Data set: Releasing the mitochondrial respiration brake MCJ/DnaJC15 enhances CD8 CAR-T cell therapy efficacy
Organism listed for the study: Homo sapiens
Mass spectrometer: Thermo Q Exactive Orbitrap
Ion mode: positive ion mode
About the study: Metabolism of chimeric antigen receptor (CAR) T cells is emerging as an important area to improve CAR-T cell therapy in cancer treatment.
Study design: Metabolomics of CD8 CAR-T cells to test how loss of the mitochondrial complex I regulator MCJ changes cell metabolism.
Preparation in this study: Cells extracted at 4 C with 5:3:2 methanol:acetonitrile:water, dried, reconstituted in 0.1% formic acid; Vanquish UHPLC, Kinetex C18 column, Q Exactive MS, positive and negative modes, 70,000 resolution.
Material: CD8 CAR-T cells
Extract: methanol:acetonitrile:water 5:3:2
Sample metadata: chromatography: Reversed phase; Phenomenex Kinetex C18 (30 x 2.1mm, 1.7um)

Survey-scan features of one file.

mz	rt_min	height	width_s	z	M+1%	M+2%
277.176	0.22	2.8e5	2	-	-	-
169.036	0.22	2.6e5	1	-	-	-
330.073	0.22	2.1e5	1	-	-	-
179.049	0.22	1.6e5	1	-	-	-
137.046	0.23	7.9e6	1	1	5	8
183.076	0.23	7.4e5	1	-	-	-
231.904	0.23	1.6e5	10	-	-	-
219.098	0.23	1.4e5	1	-	-	-
148.043	0.23	1.4e5	2	-	-	-
229.155	0.23	1.1e5	2	-	-	-
170.081	0.24	1.4e5	1	-	-	-
130.050	0.24	8.0e6	1	1	5	-
613.159	0.24	1.1e6	1	1	25	9
260.124	0.24	1.1e6	1	1	9	-
307.083	0.24	8.3e5	1	2	25	-
202.180	0.24	7.3e5	1	-	-	-
84.044	0.24	4.4e5	2	-	-	-
266.114	0.24	3.7e5	1	-	-	-
121.040	0.24	2.1e5	2	-	-	-
153.041	0.24	1.9e5	2	-	-	-
125.071	0.24	1.5e5	2	-	-	-
379.923	0.24	1.3e5	1	-	-	-
305.182	0.24	1.3e5	1	-	-	-
281.946	0.24	1.2e5	1	-	-	-
136.076	0.25	3.1e6	1	1	9	-
123.044	0.25	7.1e5	1	-	-	-
147.044	0.25	7.1e5	1	-	-	-
119.049	0.25	5.6e5	1	-	-	-
431.954	0.25	2.2e5	1	-	-	-
204.134	0.25	2.2e5	1	-	-	-
86.096	0.25	1.9e5	1	-	-	-
118.065	0.25	1.6e5	1	-	-	-
271.977	0.25	1.6e5	1	-	-	-
213.123	0.25	1.3e5	1	-	-	-
182.081	0.25	1.1e7	1	1	10	-
165.055	0.25	4.5e6	1	1	9	-
204.063	0.25	3.0e5	1	-	-	-
138.066	0.25	1.5e5	2	-	-	-
268.104	0.25	1.1e5	1	-	-	-
137.046	0.26	5.4e6	2	1	5	-
198.087	0.26	1.6e6	1	-	-	-
297.057	0.26	9.1e5	1	-	-	-
269.088	0.26	6.5e5	2	-	-	-
87.100	0.26	3.1e5	2	-	-	-
194.118	0.26	2.9e5	3	-	-	-
276.144	0.26	2.8e5	2	-	-	-
294.154	0.26	2.1e5	3	-	-	-
132.102	0.27	1.6e7	2	1	7	-
152.057	0.27	4.0e5	2	-	-	-
283.998	0.27	3.7e5	2	-	-	-
381.975	0.27	3.2e5	2	-	-	-
263.024	0.27	1.5e5	2	-	-	-
217.082	0.27	1.5e5	2	-	-	-
146.081	0.27	1.3e5	22	-	-	-
149.023	0.28	6.0e6	24	1	9	-
218.139	0.28	5.2e5	2	-	-	-
151.097	0.28	3.2e5	2	-	-	-
195.968	0.28	2.3e5	13	-	-	-
177.958	0.28	2.0e5	16	-	-	-
173.078	0.28	1.8e5	1	-	-	-
233.149	0.28	1.8e5	1	-	-	-
121.028	0.28	1.7e5	23	-	-	-
86.060	0.28	1.1e5	6	-	-	-
128.071	0.28	1.1e5	22	-	-	-
122.096	0.29	4.3e5	2	-	-	-
149.940	0.29	2.4e5	14	-	-	-
270.933	0.29	2.1e5	12	-	-	-
271.075	0.29	1.6e5	2	-	-	-
88.076	0.29	1.3e5	32	-	-	-
120.081	0.31	1.2e7	1	1	8	-
103.054	0.31	5.6e5	1	-	-	-
118.065	0.31	5.3e5	1	-	-	-
149.060	0.31	4.5e5	2	-	-	-
239.175	0.31	3.0e5	1	-	-	-
302.010	0.31	1.1e5	1	-	-	-
166.086	0.31	2.0e7	1	1	10	-
255.982	0.31	2.7e5	1	-	-	-
317.982	0.31	2.4e5	1	-	-	-
240.180	0.31	2.1e5	2	-	-	-
188.068	0.31	1.6e5	1	-	-	-
190.086	0.31	1.4e5	1	-	-	-
250.038	0.31	1.2e5	1	-	-	-
195.123	0.32	1.6e6	1	1	8	-
100.076	0.32	5.7e5	18	1	6	-
220.118	0.32	7.2e6	1	1	10	-
202.107	0.32	7.7e5	1	-	-	-
242.100	0.32	4.1e5	1	-	-	-
184.097	0.32	3.8e5	1	-	-	-
467.695	0.32	1.5e5	1	-	-	-
203.007	0.33	1.6e5	16	-	-	-
173.129	0.33	1.1e5	2	-	-	-
302.196	0.34	9.5e5	2	-	-	-
232.154	0.35	2.4e5	2	-	-	-
157.083	0.35	1.2e5	2	-	-	-
234.957	0.36	1.7e6	21	-	-	-
131.930	0.36	2.9e5	17	-	-	-
215.980	0.36	2.3e5	24	-	-	-
239.149	0.36	1.2e6	2	1	9	-
243.183	0.36	4.1e5	2	2	26	-
284.207	0.36	1.4e5	2	-	-	-
256.175	0.36	1.2e5	2	-	-	-
172.956	0.38	1.6e6	22	-	-	-
213.983	0.38	7.5e5	24	-	-	-
218.984	0.38	6.5e5	19	-	-	-
174.954	0.38	5.0e5	18	-	-	-
146.060	0.39	7.5e5	2	-	-	-
144.081	0.39	6.4e5	2	-	-	-
118.065	0.39	5.5e5	2	-	-	-
170.060	0.39	2.4e5	1	-	-	-
188.071	0.40	5.5e6	2	1	12	-
335.106	0.40	2.4e6	2	1	17	4
205.097	0.40	2.3e6	2	1	12	-
227.079	0.40	1.9e5	2	-	-	-
205.086	0.42	3.2e5	25	-	-	-
143.040	0.42	2.0e5	19	-	-	-
139.982	0.44	1.7e5	13	-	-	-
172.977	0.46	1.3e5	14	-	-	-
114.091	0.46	1.9e6	2	1	6	-
190.050	0.46	3.5e5	22	-	-	-
143.997	0.46	1.9e5	17	-	-	-
199.988	0.46	1.4e5	15	-	-	-
171.993	0.46	1.4e5	13	-	-	-
159.969	0.47	5.4e5	14	-	-	-
283.175	0.47	3.7e5	2	-	-	-
163.133	0.47	3.2e5	25	-	-	-
300.202	0.47	2.0e5	2	-	-	-
131.974	0.47	1.9e5	21	-	-	-
102.091	0.49	1.2e5	31	-	-	-
158.961	0.50	1.5e5	17	-	-	-
107.070	0.50	1.3e5	27	-	-	-
130.159	0.50	1.1e6	2	-	-	-
710.078	0.50	4.8e5	2	-	-	-
621.319	0.50	3.9e5	2	-	-	-
621.444	0.50	3.9e5	2	-	-	-
828.090	0.50	3.7e5	2	-	-	-
710.221	0.50	3.6e5	2	-	-	-
621.193	0.50	3.0e5	2	2	48	-
828.424	0.50	2.7e5	2	-	-	-
621.569	0.50	2.5e5	2	-	-	-
710.364	0.50	2.3e5	2	-	-	-
709.648	0.50	1.3e5	2	1	55	-
827.756	0.50	1.2e5	2	1	68	-
710.508	0.50	1.2e5	2	-	-	-
709.935	0.51	4.4e5	2	-	-	-
344.228	0.51	4.0e5	2	-	-	-
709.791	0.51	3.7e5	2	-	-	-
827.923	0.51	2.5e5	2	3	145	-
327.201	0.51	2.5e5	2	-	-	-
618.073	0.51	2.5e5	1	-	-	-
617.823	0.51	2.1e5	2	2	49	-
617.948	0.51	1.9e5	2	-	-	-
823.596	0.51	1.9e5	1	3	91	-
706.083	0.51	1.9e5	1	-	-	-
618.199	0.51	1.5e5	1	-	-	-
705.939	0.51	1.4e5	1	-	-	-
706.369	0.51	1.3e5	2	-	-	-
256.850	0.51	1.1e5	3	3	42	-
316.212	0.52	3.6e5	1	-	-	-
384.772	0.52	2.3e5	3	2	50	-
246.170	0.52	1.5e5	2	-	-	-
706.226	0.52	1.5e5	2	-	-	-
823.429	0.52	1.4e5	1	3	120	-
599.390	0.52	1.2e5	1	-	-	-
388.254	0.52	5.9e5	1	-	-	-
300.199	0.52	3.6e5	1	-	-	-
178.086	0.52	2.5e5	2	-	-	-
183.102	0.52	1.1e5	6	-	-	-
335.106	0.53	5.7e7	1	1	18	4
357.088	0.53	2.5e6	1	1	16	-
279.159	0.53	1.9e6	23	1	17	-
476.306	0.53	8.3e5	1	-	-	-
324.217	0.53	7.8e5	18	1	18	-
435.031	0.53	6.4e5	1	-	-	-
432.280	0.53	6.1e5	1	-	-	-
125.986	0.53	5.8e5	21	-	-	-
560.328	0.53	3.6e5	1	-	-	-
391.284	0.53	3.5e5	23	1	28	-
212.143	0.53	2.3e5	32	-	-	-
263.103	0.53	2.2e5	1	-	-	-
215.125	0.53	1.9e5	1	-	-	-
419.058	0.53	1.8e5	1	-	-	-
223.097	0.53	1.2e5	24	-	-	-
141.959	0.53	1.4e6	17	-	-	-
301.141	0.53	3.5e5	21	1	19	-
604.354	0.53	3.3e5	1	-	-	-
436.342	0.53	3.0e5	17	1	24	-
180.102	0.53	2.0e5	2	-	-	-
171.138	0.53	1.2e5	2	-	-	-
113.964	0.54	1.7e6	23	1	2	-
608.385	0.54	9.0e5	1	-	-	-
564.359	0.54	8.6e5	1	1	25	-
652.411	0.54	7.3e5	1	-	-	-
170.118	0.54	4.7e5	1	-	-	-
562.343	0.54	4.3e5	1	-	-	-
692.406	0.54	3.9e5	1	-	-	-
648.380	0.54	3.8e5	1	-	-	-
540.330	0.54	3.5e5	1	-	-	-
736.433	0.54	2.9e5	1	-	-	-
155.974	0.54	2.2e5	17	-	-	-
251.103	0.54	2.1e5	2	-	-	-
318.228	0.54	1.7e5	1	-	-	-
165.031	0.54	1.6e5	28	-	-	-
123.117	0.54	1.5e5	2	-	-	-
153.091	0.54	1.3e5	6	-	-	-
107.085	0.54	1.1e5	3	-	-	-
650.396	0.54	6.2e5	1	2	65	-
672.409	0.54	5.7e5	1	2	67	-
628.383	0.54	5.7e5	1	-	-	-
115.075	0.54	3.6e5	1	-	-	-
465.285	0.54	2.4e5	1	-	-	-
169.086	0.54	1.5e5	3	-	-	-
97.065	0.54	1.3e5	2	-	-	-
694.422	0.55	4.6e5	1	2	70	-
542.336	0.55	4.0e5	1	-	-	-
527.661	0.55	3.8e5	1	-	-	-
716.435	0.55	3.2e5	1	-	-	-
738.447	0.55	2.4e5	1	-	-	-
586.362	0.55	1.2e5	1	-	-	-
355.063	0.56	2.2e6	2	1	21	-
172.133	0.56	3.3e5	1	-	-	-
245.138	0.56	1.7e5	2	-	-	-
155.107	0.56	1.4e5	2	-	-	-
227.128	0.56	1.1e5	2	-	-	-
247.108	0.56	3.8e7	1	1	14	1
188.071	0.56	1.7e7	1	1	13	-
159.092	0.56	1.7e7	1	1	11	-
309.127	0.56	1.6e7	1	1	16	4
353.117	0.56	1.5e7	1	1	17	4
201.102	0.56	1.4e7	1	1	13	-
269.089	0.56	8.0e6	1	1	14	-
229.097	0.56	5.8e6	1	1	13	-
205.097	0.56	4.6e6	1	1	12	-
170.060	0.56	3.0e6	1	1	12	-
292.165	0.56	2.8e6	1	1	18	-
130.065	0.56	2.3e6	1	-	-	-
146.060	0.56	2.2e6	1	-	-	-
144.081	0.56	1.5e6	1	-	-	-
132.081	0.56	1.4e6	1	1	9	-
118.065	0.56	1.3e6	1	-	-	-
342.054	0.56	1.1e6	1	-	-	-
187.087	0.56	1.0e6	1	-	-	-
375.098	0.56	9.4e5	1	1	16	-
331.109	0.56	6.9e5	1	-	-	-
142.065	0.56	6.8e5	1	-	-	-
251.185	0.56	6.8e5	1	-	-	-
298.064	0.56	6.8e5	1	-	-	-
169.076	0.56	5.6e5	1	-	-	-
321.131	0.56	5.1e5	1	-	-	-
158.084	0.56	5.0e5	1	-	-	-
117.057	0.56	4.9e5	1	-	-	-
299.149	0.56	4.8e5	1	-	-	-
291.071	0.56	4.7e5	1	-	-	-
337.004	0.56	4.5e5	1	-	-	-
273.167	0.56	4.4e5	1	-	-	-
183.092	0.56	4.0e5	1	-	-	-
160.076	0.56	3.8e5	1	-	-	-
241.204	0.56	3.6e5	1	-	-	-
115.054	0.56	3.2e5	1	-	-	-
230.081	0.56	2.8e5	1	-	-	-
213.142	0.56	2.7e5	1	-	-	-
347.033	0.56	2.6e5	1	-	-	-
331.060	0.56	2.5e5	1	-	-	-
185.984	0.56	2.3e5	11	-	-	-
285.064	0.56	2.2e5	1	-	-	-
369.014	0.56	2.2e5	1	-	-	-
135.080	0.56	1.9e5	1	-	-	-
363.046	0.56	1.8e5	1	-	-	-
404.072	0.56	1.7e5	1	-	-	-
399.004	0.56	1.4e5	1	-	-	-
113.060	0.56	1.4e5	2	-	-	-
385.219	0.56	1.4e5	1	-	-	-
160.043	0.57	9.2e5	2	-	-	-
342.264	0.57	2.0e6	1	1	22	-
109.101	0.57	5.9e5	2	-	-	-
176.071	0.57	5.4e5	1	-	-	-
217.107	0.58	1.3e6	1	-	-	-
239.089	0.58	2.6e5	1	-	-	-
173.081	0.58	2.4e5	1	-	-	-
198.149	0.58	2.2e5	1	-	-	-
135.117	0.58	1.4e5	2	-	-	-
167.013	0.59	1.5e6	19	1	5	-
197.001	0.59	7.9e5	13	1	5	7
151.035	0.59	4.1e5	20	1	12	13
102.034	0.59	2.3e5	8	-	-	-
97.991	0.59	1.2e5	15	-	-	-
111.039	0.59	1.2e5	7	-	-	-
367.209	0.59	1.1e5	2	-	-	-
154.990	0.59	6.5e6	9	1	4	-
152.995	0.59	4.2e5	9	-	-	-
180.990	0.59	4.1e5	10	-	-	-
137.988	0.59	3.4e5	7	-	-	-
141.983	0.59	3.2e5	9	-	-	-
208.039	0.59	2.0e5	15	-	-	-
140.986	0.59	1.9e5	10	-	-	-
149.060	0.60	6.2e5	1	-	-	-
246.243	0.60	5.9e5	1	-	-	-
233.079	0.60	5.2e5	1	-	-	-
171.149	0.60	4.0e5	25	1	10	-
212.165	0.60	2.6e5	1	-	-	-
257.222	0.60	2.0e5	1	-	-	-
230.175	0.60	1.2e5	1	-	-	-
200.165	0.60	4.1e5	1	-	-	-
151.112	0.60	3.4e5	1	-	-	-
528.180	0.60	2.2e5	7	-	-	-
471.307	0.60	2.2e5	1	-	-	-
328.915	0.60	2.1e5	8	1	15	-
201.991	0.60	1.1e5	10	-	-	-
226.180	0.62	2.6e6	1	1	12	-
244.191	0.62	1.4e6	1	-	-	-
196.017	0.62	9.2e5	8	1	6	-
169.977	0.62	8.2e5	7	1	4	-
128.951	0.62	7.3e5	8	-	-	-
266.173	0.62	6.9e5	1	-	-	-
180.175	0.62	5.5e5	1	-	-	-
98.512	0.62	4.3e5	11	-	-	-
198.185	0.62	3.6e5	1	-	-	-
427.267	0.62	2.0e5	3	-	-	-
387.274	0.62	1.4e5	3	-	-	-
153.011	0.62	1.1e5	7	-	-	-
450.342	0.62	1.1e5	2	-	-	-
687.215	0.62	1.1e5	7	1	41	-
182.985	0.62	6.8e6	11	1	4	3
110.020	0.62	1.3e6	8	-	-	-
239.106	0.62	6.8e5	11	-	-	-
224.012	0.62	6.6e5	10	1	6	-
139.988	0.62	5.0e5	12	-	-	-
111.984	0.62	4.3e5	7	-	-	-
139.018	0.62	3.2e5	7	-	-	-
261.088	0.62	3.2e5	8	-	-	-
138.995	0.62	2.9e5	7	-	-	-
200.996	0.62	2.2e5	9	-	-	-
378.239	0.62	2.2e5	2	-	-	-
209.117	0.62	2.0e5	2	-	-	-
283.070	0.62	1.8e5	7	-	-	-
274.274	0.63	2.4e6	1	1	16	-
301.285	0.63	5.6e5	2	-	-	-
214.180	0.63	4.5e5	2	-	-	-
209.154	0.63	1.2e5	3	-	-	-
240.232	0.64	4.2e5	2	-	-	-
290.269	0.64	3.0e5	2	-	-	-
195.138	0.64	1.1e5	4	-	-	-
295.227	0.64	7.4e5	2	1	19	-
322.186	0.64	2.8e5	2	-	-	-
331.248	0.64	2.8e5	1	1	21	-
313.237	0.64	1.8e5	2	-	-	-
277.216	0.64	1.3e5	2	-	-	-
350.218	0.64	1.2e5	2	-	-	-
288.253	0.64	1.1e5	2	-	-	-
261.110	0.65	7.2e5	1	-	-	-
443.233	0.65	6.3e5	1	1	33	-
163.075	0.65	5.0e5	1	-	-	-
239.128	0.65	1.7e5	1	-	-	-
284.186	0.65	1.1e5	1	-	-	-
213.147	0.65	1.1e5	2	-	-	-
228.196	0.65	6.2e6	2	1	15	-
230.248	0.65	3.6e6	2	1	15	-
250.178	0.65	1.5e6	2	1	12	-
273.254	0.65	8.1e5	2	1	15	-
193.159	0.65	5.1e5	2	-	-	-
175.148	0.65	5.0e5	2	-	-	-
211.169	0.65	5.0e5	2	-	-	-
279.093	0.65	3.5e5	1	-	-	-
229.180	0.65	3.4e5	2	-	-	-
272.258	0.65	2.1e5	2	-	-	-
214.253	0.65	1.5e5	1	-	-	-
194.154	0.66	6.4e5	2	1	11	-
192.138	0.66	3.9e5	2	-	-	-
198.185	0.66	1.8e5	1	-	-	-
302.305	0.67	2.5e5	1	-	-	-
111.020	0.67	1.2e5	11	-	-	-
158.154	0.67	2.2e6	1	-	-	-
281.095	0.67	9.9e5	2	-	-	-
353.230	0.67	4.8e5	2	1	19	-
225.149	0.67	2.2e5	1	-	-	-
247.097	0.67	2.1e5	6	-	-	-
171.138	0.67	1.6e5	2	-	-	-
113.060	0.68	5.9e5	2	-	-	-
403.233	0.68	2.5e5	4	1	30	-
270.315	0.68	2.4e5	1	-	-	-
172.170	0.68	2.3e5	1	-	-	-
468.308	0.68	2.2e5	1	-	-	-
181.015	0.68	1.8e5	10	-	-	-
223.988	0.68	1.3e5	10	-	-	-
140.011	0.68	1.2e5	1	-	-	-
376.259	0.69	1.8e8	1	1	24	3
421.317	0.69	9.2e7	1	1	24	3
393.286	0.69	8.7e7	1	1	23	3
768.538	0.69	6.2e6	1	1	42	-
449.348	0.69	5.3e6	2	1	27	4
398.241	0.69	4.3e6	1	1	20	-
751.511	0.69	3.4e6	1	-	-	-
414.215	0.69	2.2e6	1	-	-	-
83.060	0.69	9.3e5	2	1	9	-
177.055	0.69	8.7e5	1	-	-	-
773.493	0.69	7.9e5	1	-	-	-
796.569	0.69	7.2e5	1	-	-	-
790.559	0.69	5.8e5	6	1	50	13
291.192	0.69	4.1e5	2	-	-	-
435.332	0.69	3.7e5	1	-	-	-
258.279	0.69	2.8e5	1	-	-	-
